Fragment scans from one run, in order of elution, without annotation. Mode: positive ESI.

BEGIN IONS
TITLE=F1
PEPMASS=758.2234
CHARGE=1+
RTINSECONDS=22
73.0475 33
91.0582 76
91.9323 15
149.0455 15
167.0558 50
221.0842 9
225.0434 26
239.0958 30
281.0512 13
283.0305 10
285.0101 11
299.0624 100
344.9792 9
355.0720 10
359.0289 43
429.0906 23
503.1087 28
528.8177 8
END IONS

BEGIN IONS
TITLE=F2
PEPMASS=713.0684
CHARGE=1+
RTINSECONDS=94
71.0378 17
73.0348 7
88.0642 27
91.9336 5
177.0437 100
179.0406 90
181.0377 21
232.0442 5
283.0497 45
285.0472 85
287.0443 54
289.0396 5
336.0544 20
338.0510 52
340.0478 51
342.0439 17
391.0550 15
393.0501 6
END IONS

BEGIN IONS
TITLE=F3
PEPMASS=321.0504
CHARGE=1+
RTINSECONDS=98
71.0499 4
83.0499 44
113.0003 19
127.0158 21
165.0314 20
179.0471 3
195.0421 100
196.0455 6
321.0503 35
END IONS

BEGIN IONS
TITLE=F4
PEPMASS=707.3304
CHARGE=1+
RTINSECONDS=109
152.0705 3
194.0813 6
373.1390 20
388.1633 18
389.1685 3
403.1869 100
404.1912 16
492.2143 18
493.2193 4
524.2411 15
525.2446 4
555.2582 9
556.2672 7
611.2540 6
END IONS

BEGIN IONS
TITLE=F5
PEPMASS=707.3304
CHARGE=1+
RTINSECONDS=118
59.0612 22
184.0736 5
194.0817 6
373.1395 21
388.1640 24
403.1866 100
404.1916 16
492.2157 15
524.2419 14
555.2579 7
556.2648 11
611.2504 5
END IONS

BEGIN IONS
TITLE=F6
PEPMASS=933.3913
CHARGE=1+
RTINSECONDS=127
189.0309 3
437.1943 7
438.1971 3
487.1634 4
517.1737 28
518.1773 30
519.1886 100
520.1921 14
END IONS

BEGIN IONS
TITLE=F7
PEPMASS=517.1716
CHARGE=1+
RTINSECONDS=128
60.0817 5
102.1283 100
103.1316 8
517.1739 70
END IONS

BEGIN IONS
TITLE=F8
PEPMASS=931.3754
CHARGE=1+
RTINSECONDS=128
437.1942 11
517.1737 100
518.1772 15
END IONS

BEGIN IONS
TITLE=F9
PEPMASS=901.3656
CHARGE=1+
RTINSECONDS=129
437.1941 11
438.1977 4
487.1628 100
488.1663 14
END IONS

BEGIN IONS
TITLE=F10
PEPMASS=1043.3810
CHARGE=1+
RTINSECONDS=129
127.0157 4
517.1737 100
518.1772 12
549.1999 77
550.2036 10
END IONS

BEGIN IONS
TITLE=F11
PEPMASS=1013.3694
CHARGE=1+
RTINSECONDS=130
487.1628 18
517.1737 100
518.1771 42
519.1869 29
520.1897 4
549.1998 38
550.2014 5
END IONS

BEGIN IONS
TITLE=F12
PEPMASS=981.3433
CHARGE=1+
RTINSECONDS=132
487.1631 45
488.1664 6
517.1737 100
518.1769 18
519.1867 6
END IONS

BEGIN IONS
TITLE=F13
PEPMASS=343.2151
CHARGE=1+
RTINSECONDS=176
59.0613 100
89.0604 3
91.9308 4
301.1417 95
302.1450 46
303.1480 6
END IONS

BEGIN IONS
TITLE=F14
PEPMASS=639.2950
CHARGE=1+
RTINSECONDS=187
59.0613 100
104.1073 4
109.0290 14
127.0396 5
184.0737 10
END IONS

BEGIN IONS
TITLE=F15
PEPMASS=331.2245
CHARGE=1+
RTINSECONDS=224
51.8969 1
55.9477 1
57.0706 2
59.0612 2
71.9852 1
88.0764 3
91.9305 2
98.9848 1
106.0870 2
125.0878 1
131.8682 1
331.2249 100
END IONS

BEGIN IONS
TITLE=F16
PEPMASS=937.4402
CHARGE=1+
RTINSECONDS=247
184.0736 4
301.1417 89
302.1451 8
659.2887 100
660.2876 24
END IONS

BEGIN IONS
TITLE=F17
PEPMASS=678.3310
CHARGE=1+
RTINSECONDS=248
57.0708 17
83.0499 28
91.0549 4
141.0700 4
147.1170 26
175.0157 5
227.0469 4
239.0469 11
337.0239 60
338.0274 5
393.0868 28
469.1187 13
525.1812 47
526.1846 8
581.2436 77
582.2476 17
637.3061 100
638.3097 26
END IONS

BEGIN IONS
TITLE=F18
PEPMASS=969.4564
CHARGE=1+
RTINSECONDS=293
91.9311 13
184.0738 21
691.3143 100
692.3183 23
END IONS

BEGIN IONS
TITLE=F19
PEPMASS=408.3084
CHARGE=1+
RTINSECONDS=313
81.0192 100
94.0270 41
108.0425 9
122.0581 7
136.0736 10
150.0891 12
164.1047 12
178.1204 15
192.1360 9
206.1517 12
221.1752 54
222.1808 7
236.1624 13
250.1779 82
251.1814 9
266.1729 27
362.3032 7
406.2932 8
END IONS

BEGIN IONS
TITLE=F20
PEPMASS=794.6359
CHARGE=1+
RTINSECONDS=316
81.0192 40
86.0971 18
94.0269 16
125.0002 11
150.0891 6
178.1201 6
184.0736 100
185.0773 17
206.1518 6
221.1751 28
222.1799 8
236.1624 11
250.1778 48
251.1812 11
266.1726 20
362.3027 7
408.3092 8
775.5682 7
END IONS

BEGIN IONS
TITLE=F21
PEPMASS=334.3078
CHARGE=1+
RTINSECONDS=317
57.0453 5
57.0707 11
67.0549 5
69.0706 7
71.0863 7
72.9243 6
73.0286 6
77.0381 5
81.0706 10
95.0862 9
109.1019 10
123.1175 8
141.0010 7
147.0808 7
149.0238 13
230.0559 7
334.3088 100
END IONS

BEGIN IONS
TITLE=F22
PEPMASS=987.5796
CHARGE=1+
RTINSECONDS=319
86.0971 12
91.9318 5
125.0001 5
184.0738 42
692.3496 5
857.4357 5
873.4341 5
874.4428 8
885.5180 12
886.5097 5
912.4978 6
913.5077 100
914.5129 39
931.5120 11
932.5109 7
969.5619 5
970.5673 7
987.5882 26
END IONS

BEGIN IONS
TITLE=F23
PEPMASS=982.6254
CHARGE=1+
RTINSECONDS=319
86.0970 5
91.9318 4
124.9997 4
163.0390 5
184.0736 22
188.0832 5
203.1069 18
219.1018 6
219.1743 3
259.1694 100
260.1730 8
END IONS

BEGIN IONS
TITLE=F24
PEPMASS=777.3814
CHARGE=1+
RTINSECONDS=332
59.0613 28
88.1128 100
89.1160 10
END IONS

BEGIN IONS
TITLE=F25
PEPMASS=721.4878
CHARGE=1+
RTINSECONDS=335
59.0613 100
109.0289 15
127.0395 6
169.0497 6
184.0737 14
END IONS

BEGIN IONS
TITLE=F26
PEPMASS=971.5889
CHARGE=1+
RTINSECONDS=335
86.0971 12
91.9278 2
91.9338 2
107.9485 2
107.9565 4
125.0002 6
184.0737 50
185.0781 3
301.1797 3
369.2037 6
443.2427 4
529.2794 6
693.3970 6
694.4043 2
715.5200 2
719.4165 4
971.5874 100
END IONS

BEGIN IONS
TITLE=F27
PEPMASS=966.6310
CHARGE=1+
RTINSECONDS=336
184.0737 8
188.0833 4
203.1070 19
259.1694 100
260.1729 12
END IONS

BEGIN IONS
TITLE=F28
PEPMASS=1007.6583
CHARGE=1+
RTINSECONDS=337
86.0972 28
91.9283 11
91.9345 7
104.1072 3
125.0003 12
184.0737 100
185.0779 5
1007.6498 4
END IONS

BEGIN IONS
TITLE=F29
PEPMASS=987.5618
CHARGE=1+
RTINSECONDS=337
86.0972 17
91.9331 8
109.8421 2
125.0003 7
155.9718 2
184.0737 54
539.6529 2
621.3106 2
697.5050 2
783.7747 2
827.7239 2
987.5613 100
END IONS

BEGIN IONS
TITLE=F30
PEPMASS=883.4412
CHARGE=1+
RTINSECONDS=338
86.0969 26
91.9289 16
91.9341 7
125.0000 6
163.1113 4
184.0735 100
189.0313 15
219.1744 32
323.1374 5
401.2082 5
441.2015 27
487.1625 32
660.9609 5
866.5666 5
END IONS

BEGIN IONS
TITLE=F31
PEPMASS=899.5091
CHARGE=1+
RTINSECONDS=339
86.0971 17
91.9334 8
125.0001 11
184.0736 100
185.0768 4
899.5068 28
END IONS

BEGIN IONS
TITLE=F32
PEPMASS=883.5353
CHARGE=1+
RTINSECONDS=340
86.0971 24
88.1128 4
91.9305 33
94.8739 4
148.1130 4
163.1121 4
184.0735 100
199.8246 4
219.1746 20
277.1183 4
323.1420 5
441.2021 26
487.1609 16
866.5613 5
883.5295 67
END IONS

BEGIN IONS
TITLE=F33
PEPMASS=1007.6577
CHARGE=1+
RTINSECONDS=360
86.0970 24
91.9295 15
125.0002 17
163.0383 4
184.0737 100
185.0766 5
203.1071 4
219.1019 7
247.7391 4
259.1688 7
318.7512 4
374.4436 4
482.4396 5
711.6198 4
903.5687 4
933.5836 6
972.5599 4
1007.6526 14
END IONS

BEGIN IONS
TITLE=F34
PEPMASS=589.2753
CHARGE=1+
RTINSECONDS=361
59.0612 100
88.1127 4
91.9300 5
122.1349 4
138.0007 22
138.9844 13
156.0113 15
156.9510 5
179.0278 14
180.0115 6
182.1070 3
197.0378 22
215.0043 27
297.8718 3
368.1496 4
531.2237 14
END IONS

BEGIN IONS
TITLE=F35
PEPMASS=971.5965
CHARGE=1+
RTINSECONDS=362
86.0971 20
125.0002 13
184.0738 100
185.0769 5
219.1734 8
857.4449 5
858.4506 8
869.5289 9
897.5129 47
898.5170 20
915.5172 6
END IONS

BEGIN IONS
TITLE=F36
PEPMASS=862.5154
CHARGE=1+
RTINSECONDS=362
60.0815 5
86.0971 19
125.0003 11
184.0736 100
862.5105 16
END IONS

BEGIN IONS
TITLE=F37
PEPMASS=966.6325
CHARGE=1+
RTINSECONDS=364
86.0970 9
91.9302 15
125.0003 3
149.0595 3
163.0392 56
163.1121 10
184.0737 34
203.1072 23
219.1019 94
219.1742 19
220.1059 8
259.1693 100
260.1733 12
745.3933 6
END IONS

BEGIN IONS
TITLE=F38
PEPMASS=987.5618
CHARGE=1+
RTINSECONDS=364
86.0972 27
91.9304 6
125.0001 11
184.0736 100
198.0887 4
516.1750 3
672.9476 3
791.4268 3
912.4821 5
913.4865 59
914.4925 22
931.4853 4
END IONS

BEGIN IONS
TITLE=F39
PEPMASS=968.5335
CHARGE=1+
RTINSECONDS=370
86.0972 21
91.9321 6
125.0003 12
184.0738 100
185.0766 4
259.1700 8
260.1734 4
968.5341 17
END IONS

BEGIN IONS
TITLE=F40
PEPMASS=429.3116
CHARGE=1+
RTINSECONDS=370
59.0613 5
98.0969 3
156.1384 4
174.1493 7
376.3179 7
377.3222 4
390.3349 100
391.3382 69
392.3419 21
393.3425 3
429.3131 23
END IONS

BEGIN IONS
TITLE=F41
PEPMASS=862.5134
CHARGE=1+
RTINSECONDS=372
60.0815 5
86.0971 18
91.9335 3
125.0001 11
184.0738 100
862.5110 11
END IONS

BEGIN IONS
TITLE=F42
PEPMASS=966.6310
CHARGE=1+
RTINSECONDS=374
184.0741 5
188.0840 3
203.1071 15
219.1748 7
259.1696 100
260.1728 10
END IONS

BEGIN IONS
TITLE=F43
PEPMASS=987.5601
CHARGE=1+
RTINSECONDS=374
86.0972 23
125.0002 15
184.0739 100
451.8946 3
954.5568 23
955.5620 11
987.5633 70
END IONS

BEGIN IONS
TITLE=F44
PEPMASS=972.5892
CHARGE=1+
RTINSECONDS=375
86.0971 24
125.0002 14
184.0738 100
185.0777 9
219.1742 4
369.2039 4
938.5889 6
939.5879 8
972.5807 28
END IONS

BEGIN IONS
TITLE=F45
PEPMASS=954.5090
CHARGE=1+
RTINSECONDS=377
86.0972 19
91.9308 6
125.0000 16
184.0737 100
185.0764 5
954.5125 15
END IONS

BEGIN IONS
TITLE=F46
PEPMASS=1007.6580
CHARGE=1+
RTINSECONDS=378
86.0972 27
91.9313 14
125.0002 13
184.0737 100
339.8249 3
448.0833 4
722.6761 4
786.8919 4
END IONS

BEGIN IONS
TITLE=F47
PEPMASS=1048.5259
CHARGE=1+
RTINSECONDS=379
86.0972 28
91.9320 4
125.0002 16
184.0737 100
185.0773 8
1048.5186 17
END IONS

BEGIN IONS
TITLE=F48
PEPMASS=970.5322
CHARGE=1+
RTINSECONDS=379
86.0971 22
125.0000 12
184.0737 100
185.0775 6
970.5333 19
END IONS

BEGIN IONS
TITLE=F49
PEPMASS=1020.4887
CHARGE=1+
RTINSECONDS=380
86.0971 23
125.0003 11
184.0737 100
185.0771 7
1020.4799 18
END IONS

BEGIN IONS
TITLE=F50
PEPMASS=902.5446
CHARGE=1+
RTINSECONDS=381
86.0972 24
91.9283 11
91.9346 5
125.0001 13
184.0738 100
185.0776 3
END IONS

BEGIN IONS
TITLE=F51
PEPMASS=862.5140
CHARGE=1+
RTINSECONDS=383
60.0817 3
86.0971 19
125.0002 10
184.0737 100
185.0772 3
862.5143 14
END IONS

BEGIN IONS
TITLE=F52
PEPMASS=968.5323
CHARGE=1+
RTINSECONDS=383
86.0972 20
125.0002 13
184.0737 100
185.0775 5
968.5319 18
END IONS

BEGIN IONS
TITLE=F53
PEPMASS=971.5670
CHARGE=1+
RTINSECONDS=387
86.0972 24
104.1077 3
125.0002 13
184.0737 100
185.0775 7
971.5631 66
END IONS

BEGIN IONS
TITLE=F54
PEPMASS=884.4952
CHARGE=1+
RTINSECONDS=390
71.0737 3
86.0972 49
91.9288 6
95.0862 4
125.0004 13
146.9821 25
184.0738 100
629.4756 74
630.4819 13
665.4490 7
825.4104 13
826.4319 3
884.4907 47
END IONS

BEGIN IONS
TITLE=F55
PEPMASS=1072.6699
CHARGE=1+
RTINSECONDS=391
86.0971 11
125.0003 5
140.0684 100
184.0738 34
END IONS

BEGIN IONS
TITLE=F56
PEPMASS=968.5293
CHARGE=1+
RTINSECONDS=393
86.0971 21
125.0001 13
184.0736 100
185.0770 4
968.5316 15
END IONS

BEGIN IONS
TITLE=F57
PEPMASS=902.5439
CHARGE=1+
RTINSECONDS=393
86.0971 18
125.0002 11
184.0737 100
185.0775 5
902.5450 10
END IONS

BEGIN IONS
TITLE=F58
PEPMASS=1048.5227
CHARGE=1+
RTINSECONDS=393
86.0971 23
125.0002 14
184.0737 100
185.0775 5
1048.5223 18
END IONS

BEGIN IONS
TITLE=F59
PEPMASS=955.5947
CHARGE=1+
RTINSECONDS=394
86.0972 22
125.0002 12
184.0737 100
185.0773 5
219.1743 5
369.2037 4
955.5946 54
END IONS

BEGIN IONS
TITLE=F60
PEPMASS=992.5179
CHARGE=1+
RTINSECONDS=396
71.0736 4
86.0971 33
125.0001 16
146.9819 6
184.0737 100
185.0772 6
699.5165 18
700.5224 8
933.4375 3
956.5454 4
992.5168 32
END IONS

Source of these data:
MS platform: Q-Exactive
Preparation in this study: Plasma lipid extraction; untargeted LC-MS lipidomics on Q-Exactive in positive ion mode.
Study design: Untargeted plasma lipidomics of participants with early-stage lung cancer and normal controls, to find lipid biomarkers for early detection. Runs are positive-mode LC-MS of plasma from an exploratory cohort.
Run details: run type: pooled QC
Title: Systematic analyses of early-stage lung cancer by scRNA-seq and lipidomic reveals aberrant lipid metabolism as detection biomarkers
